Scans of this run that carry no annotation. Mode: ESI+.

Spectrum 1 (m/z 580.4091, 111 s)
m_z = np.array([184.0735,504.3438,522.3565,580.4092])
y = np.array([10.3,7.2,100.0,16.3])

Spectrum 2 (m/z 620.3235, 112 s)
m_z = np.array([104.1087,162.9473,184.0740,321.2151,341.1822,341.1904,341.2766,342.2675,441.2136,445.2047,457.1898,457.2104,501.2331,504.2752,510.3721,522.3447,544.3392,560.3062,603.4194,618.4268,620.3288])
y = np.array([5.8,2.1,36.2,5.2,1.7,2.0,2.3,2.6,2.8,4.0,2.7,5.3,5.7,12.5,1.8,1.7,2.1,21.8,1.6,2.4,100.0])

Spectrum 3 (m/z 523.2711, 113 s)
m_z = np.array([59.0627,86.0974,104.1078,105.1108,124.9993,184.0735,185.0765,258.1109,340.2947,446.2758,505.3494,521.6978])
y = np.array([2.3,3.5,23.9,6.6,5.6,100.0,30.0,3.0,6.6,3.2,64.5,5.9])

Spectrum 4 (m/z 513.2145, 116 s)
m_z = np.array([184.0731,185.0767,186.0780,457.1521,495.3506,513.2150])
y = np.array([4.0,2.4,2.3,100.0,2.1,44.4])

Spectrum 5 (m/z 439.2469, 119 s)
m_z = np.array([107.0893,119.0896,133.0647,133.0979,135.0800,149.0935,159.1146,161.1351,199.1146,207.0993,217.1188,239.1473,263.1270,267.2903,305.1703,319.1958,320.1940,337.1993,379.1553,379.2168,379.2592,421.2934,422.3602,439.2512])
y = np.array([1.9,2.1,7.4,3.4,8.2,2.8,5.1,3.9,2.7,6.9,2.4,1.9,6.6,6.0,2.6,93.1,4.3,2.3,2.8,23.6,1.9,3.1,8.4,100.0])

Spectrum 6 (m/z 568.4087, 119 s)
m_z = np.array([104.1080,184.0729,492.3433,510.3568,568.4090])
y = np.array([2.4,11.6,7.1,100.0,15.1])

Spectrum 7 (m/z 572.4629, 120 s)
m_z = np.array([89.0598,90.0658,104.1080,133.0863,134.0895,135.0906,177.1119,178.1164,179.1200,184.0746,221.1378,222.1384,223.1424,284.1764,327.2066,328.2027,329.2079,371.2274,372.2314,373.2310,512.2819,513.2877,513.3117,531.1567,555.4427,570.6292,570.6575,572.4666])
y = np.array([3.1,0.6,0.5,4.0,1.8,0.7,2.7,1.6,0.9,1.3,0.7,0.6,0.5,0.5,0.6,0.5,0.8,4.9,13.8,16.7,1.0,3.6,0.6,1.5,4.6,0.7,0.5,100.0])

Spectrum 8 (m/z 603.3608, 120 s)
m_z = np.array([101.1077,184.0756,301.1430,323.1958,325.2123,325.3651,451.2114,459.2375,473.2509,532.3473,543.2388,543.3704,544.2739,545.3340,545.3562,545.3745,547.3539,547.3746,559.2455])
y = np.array([5.0,3.3,19.9,2.4,100.0,5.9,3.7,3.7,6.2,9.8,4.1,2.0,6.1,5.6,8.4,7.1,6.1,5.1,3.1])

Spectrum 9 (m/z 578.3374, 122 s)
m_z = np.array([88.1126,104.1084,119.0855,149.0244,184.0732,205.0875,279.1559,280.1582,393.0870,399.2067,435.1413,435.1696,449.1454,491.2180,502.3161,518.2510,519.3044,520.3084,520.3414,522.3606,532.3311,533.2637,533.2911,548.3070,559.3379,561.2750,561.3824,578.3370])
y = np.array([11.6,1.7,0.6,1.3,4.5,0.9,2.2,0.6,1.6,1.0,0.8,3.4,1.3,0.6,0.6,1.0,4.6,1.0,23.9,2.0,0.7,0.7,1.2,4.4,0.6,1.9,1.2,100.0])

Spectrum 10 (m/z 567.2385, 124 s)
m_z = np.array([59.0627,104.1154,184.0783,403.2977,447.2845,507.3063,508.2513,508.2729,509.3837,525.2372,526.2427,534.3512,550.2671,565.4630,567.2393])
y = np.array([11.8,1.4,0.9,0.6,7.0,0.9,2.3,1.2,14.7,0.6,5.6,1.0,1.3,1.0,100.0])

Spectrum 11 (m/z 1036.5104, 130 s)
m_z = np.array([119.0848,397.1997,411.1781,531.2748,547.2726,548.3000,1036.5143])
y = np.array([3.0,6.1,2.7,100.0,2.7,51.1,44.7])

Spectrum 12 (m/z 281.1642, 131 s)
m_z = np.array([65.0410,121.0274,122.0315,149.0227,150.0259,151.0280,205.0885,206.0876,207.0922,281.1646])
y = np.array([2.1,5.2,2.8,47.9,84.8,100.0,4.4,7.8,19.6,25.1])

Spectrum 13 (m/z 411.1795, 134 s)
m_z = np.array([59.0584,80.0529,127.0394,133.0639,133.0905,215.0978,226.1715,296.1723,304.7012,310.1689,311.1761,351.1625,351.1960,351.2337,370.1188,370.1873,370.2105,375.3150,411.1811])
y = np.array([3.0,1.8,2.9,57.9,7.2,2.9,3.9,2.2,4.6,55.9,10.4,6.1,2.4,55.4,2.5,4.4,3.8,8.9,100.0])

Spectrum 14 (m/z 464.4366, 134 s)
m_z = np.array([57.0754,88.1128,149.0193,171.1363,208.0462,292.2909,292.3080,303.1820,303.2189,310.2972,310.3122,310.3304,341.0184,390.2646,390.3022,411.3362,429.3250,431.0793,446.2973,446.3198,447.3299,447.3453])
y = np.array([3.7,55.0,2.4,100.0,2.8,20.5,21.7,5.7,4.6,2.3,16.3,3.5,9.7,5.2,3.9,9.3,2.7,12.2,19.8,9.4,14.5,9.0])

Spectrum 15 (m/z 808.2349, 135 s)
m_z = np.array([295.1891,341.3034,449.2636,471.3106,487.2748,488.2791,530.3732,543.3510,546.3506,547.3547,552.3755,552.4457,553.2695,748.4326,748.4720,749.3996,761.1801,790.2393,808.2327])
y = np.array([1.3,2.5,4.0,2.3,12.1,1.4,1.5,4.7,62.0,11.5,3.5,3.5,1.4,1.3,1.9,2.3,3.2,4.1,100.0])

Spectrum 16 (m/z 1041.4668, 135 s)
m_z = np.array([510.3589,511.3564,518.3199,546.3542,547.3718,553.2537,554.2488,1041.4810])
y = np.array([8.8,5.2,2.5,11.2,2.1,100.0,2.1,73.5])

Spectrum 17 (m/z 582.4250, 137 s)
m_z = np.array([184.0733,506.3608,524.3717,582.4253])
y = np.array([23.6,6.5,100.0,16.6])

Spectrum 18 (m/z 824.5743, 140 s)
m_z = np.array([465.2342,487.2785,546.3531,568.3361,824.5775])
y = np.array([14.5,10.9,66.8,6.6,100.0])

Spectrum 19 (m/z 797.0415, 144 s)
m_z = np.array([104.1072,184.0740,487.2800,506.3623,524.3742,525.3739,546.3561,547.3594,797.0424])
y = np.array([2.7,4.2,15.2,3.9,70.1,6.8,100.0,9.9,15.3])

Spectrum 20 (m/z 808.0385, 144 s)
m_z = np.array([487.2811,488.2881,546.3557,547.3566,808.0349])
y = np.array([18.1,2.1,100.0,11.8,26.8])

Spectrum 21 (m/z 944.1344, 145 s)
m_z = np.array([104.1082,487.2970,524.3518,524.3757,544.6197,546.3200,546.3550,547.3452,547.3630,562.3211,805.0206,816.0209,816.5333,884.5192,901.4667,901.4984,926.5690,944.1367])
y = np.array([10.8,12.2,2.0,8.5,2.0,3.9,82.8,7.5,4.6,7.6,8.3,40.8,3.2,7.5,5.8,3.5,5.3,100.0])

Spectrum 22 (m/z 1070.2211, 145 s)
m_z = np.array([487.2810,488.2811,546.3558,547.3587,1067.3031,1070.2230])
y = np.array([21.7,9.8,100.0,59.6,5.3,87.8])

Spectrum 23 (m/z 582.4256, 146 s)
m_z = np.array([104.1073,184.0736,506.3631,524.3723,582.4268])
y = np.array([2.5,10.5,8.2,100.0,13.9])

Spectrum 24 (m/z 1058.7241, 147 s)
m_z = np.array([524.3699,525.3762,546.3530,1047.7383,1048.7417,1058.7229])
y = np.array([19.5,2.2,10.2,100.0,21.6,64.7])

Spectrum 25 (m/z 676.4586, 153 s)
m_z = np.array([184.0729,557.1701,616.1809,676.4584])
y = np.array([14.6,2.8,100.0,84.6])

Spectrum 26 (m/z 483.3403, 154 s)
m_z = np.array([311.3144,341.3053,342.3090,422.2753,465.3178])
y = np.array([7.4,10.9,100.0,7.8,43.3])

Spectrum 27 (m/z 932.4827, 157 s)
m_z = np.array([279.1600,581.2441,637.3082,654.3344,932.4876])
y = np.array([2.1,9.1,100.0,56.1,17.0])

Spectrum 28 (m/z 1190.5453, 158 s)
m_z = np.array([553.2588,554.2623])
y = np.array([98.2,100.0])

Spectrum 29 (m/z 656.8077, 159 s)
m_z = np.array([337.0215,338.0276,393.0837,525.1801,526.1828,527.1847,528.1859,581.2431,582.2452,583.2510,584.2510,616.1755,637.3071,638.3067,639.3137,640.3164,648.2953,654.3366,656.8083])
y = np.array([2.8,2.1,2.5,7.1,4.0,8.8,2.5,31.1,10.9,38.2,15.3,5.8,97.0,11.6,100.0,55.1,3.0,17.3,39.7])

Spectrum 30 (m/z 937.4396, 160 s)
m_z = np.array([301.1406,659.2887,937.4421])
y = np.array([42.0,100.0,100.0])

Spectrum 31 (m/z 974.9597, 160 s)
m_z = np.array([581.2395,582.2488,637.3063,638.3105,639.3147,640.3179,654.3335,655.3364,659.2874,660.2917,966.4478,966.9495,974.9628])
y = np.array([11.5,2.3,100.0,20.9,5.5,2.3,25.6,5.3,68.3,13.4,4.3,2.6,79.8])

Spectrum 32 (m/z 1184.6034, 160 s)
m_z = np.array([119.0845,397.2010,411.1798,531.2749,548.3036,637.3000,654.3307,1184.6040])
y = np.array([2.0,4.9,2.6,100.0,15.8,6.0,2.0,50.1])

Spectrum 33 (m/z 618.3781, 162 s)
m_z = np.array([88.0785,88.1123,119.0861,500.1525,531.2715,558.1749,559.1710,616.3548,618.3752])
y = np.array([1.1,20.8,0.9,1.0,6.6,0.8,2.8,0.5,100.0])

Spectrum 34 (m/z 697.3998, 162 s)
m_z = np.array([525.1801,581.2433,637.3060,638.3121])
y = np.array([6.6,29.2,100.0,3.1])

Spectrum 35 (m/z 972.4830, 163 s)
m_z = np.array([525.1765,581.2443,582.2485,637.3058,638.3117,654.3328,655.3352,972.4839])
y = np.array([2.1,15.2,3.0,100.0,24.3,48.5,7.5,32.9])

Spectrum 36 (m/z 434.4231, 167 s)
m_z = np.array([88.0763,88.1129,119.0849,120.0906,135.0806,211.0788,229.1373,315.2255,349.2011,353.3217,361.1886,375.2444,378.1022,381.3165,393.2595,393.2876,399.3177,416.3133,417.1592,417.2220,417.3408,434.4214])
y = np.array([2.8,92.1,7.6,3.4,2.7,3.0,1.9,2.3,11.9,3.1,3.8,2.2,3.5,3.9,1.9,2.6,12.7,2.6,4.8,30.9,5.9,100.0])

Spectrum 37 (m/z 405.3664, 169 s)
m_z = np.array([59.0622,95.0831,106.0766,127.0798,221.0085,238.9153,239.1505,301.1501,303.9434,323.2247,328.2545,344.8897,346.0217,364.1817,370.2169,370.3065,387.2872,387.3206,387.3622,388.1779,388.1962,388.3196,405.3644])
y = np.array([56.6,1.7,1.4,2.0,2.0,2.1,2.6,6.1,2.3,3.6,2.4,2.5,6.6,2.5,3.4,5.1,3.5,1.7,1.7,2.6,10.5,3.1,100.0])

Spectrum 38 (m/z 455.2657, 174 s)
m_z = np.array([145.1003,287.1769,305.1851,321.2116,339.2269,395.2467,397.3235,414.2750,455.2691])
y = np.array([4.0,5.0,4.9,100.0,4.9,20.9,2.3,18.4,97.0])

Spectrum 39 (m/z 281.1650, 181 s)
m_z = np.array([121.0293,122.0287,123.0312,149.0214,150.0256,151.0275,205.0824,206.0876,207.0924,281.1644])
y = np.array([4.6,4.0,2.5,52.7,85.1,100.0,5.0,7.9,17.1,21.5])

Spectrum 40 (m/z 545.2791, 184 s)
m_z = np.array([165.0308,183.0405,229.0020,379.1069,435.1709,545.2751])
y = np.array([3.1,11.5,27.5,9.3,100.0,56.5])

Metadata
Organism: Mus musculus
Study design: Male C57BL6 mice were fed control or high-fat diet, some given streptozotocin, and some switched back from high-fat to control chow (diet reversal). Plasma, sciatic nerve and dorsal root ganglia were collected at 16 or 24 weeks of age to study effects on neuropathy by lipidomics.
Run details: material: plasma; time: 16 weeks of age; treatment: high-fat diet plus streptozotocin; strain: C57BL/6
Study: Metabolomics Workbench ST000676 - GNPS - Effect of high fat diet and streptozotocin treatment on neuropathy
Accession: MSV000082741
